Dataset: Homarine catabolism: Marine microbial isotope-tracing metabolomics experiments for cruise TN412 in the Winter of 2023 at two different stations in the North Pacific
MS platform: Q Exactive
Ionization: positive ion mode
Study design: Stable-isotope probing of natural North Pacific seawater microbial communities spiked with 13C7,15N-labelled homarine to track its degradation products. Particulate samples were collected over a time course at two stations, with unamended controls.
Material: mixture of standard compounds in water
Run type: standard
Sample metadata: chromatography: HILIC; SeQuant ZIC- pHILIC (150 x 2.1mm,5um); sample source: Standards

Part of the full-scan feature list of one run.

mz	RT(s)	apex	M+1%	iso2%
284.295	643	7.8e4	-	-
110.097	643	4.3e4	-	-
241.067	643	4.1e4	-	-
297.049	643	4.0e4	-	-
101.985	643	3.8e4	-	-
158.154	643	3.7e4	-	-
132.966	643	3.6e4	-	-
126.092	643	3.6e4	-	-
124.025	643	3.5e4	-	-
236.953	643	3.2e4	-	-
240.998	643	3.2e4	-	-
216.006	643	2.9e4	-	-
382.130	643	2.7e4	-	-
63.998	643	2.7e4	-	-
112.051	643	6.5e4	-	-
173.993	643	4.5e4	-	-
223.987	643	4.1e4	-	-
280.013	643	3.3e4	-	-
199.180	643	3.2e4	-	-
198.009	643	2.7e4	-	-
459.076	644	1.4e5	-	-
354.099	644	4.3e4	-	-
150.562	644	4.0e4	-	-
215.164	644	2.4e4	-	-
274.274	645	4.5e4	-	-
151.526	645	3.8e4	-	-
130.086	645	2.8e4	-	-
102.022	646	1.2e5	-	-
142.002	646	4.4e4	-	-
83.018	646	3.4e4	-	-
314.002	646	3.2e4	-	-
138.066	647	3.4e4	-	-
257.267	647	3.3e4	-	-
99.532	647	2.7e4	-	-
247.084	648	5.1e4	-	-
162.985	648	4.5e4	-	-
263.099	648	4.0e4	-	-
120.048	648	3.9e4	-	-
60.058	649	5.0e4	-	-
147.065	649	4.9e4	-	-
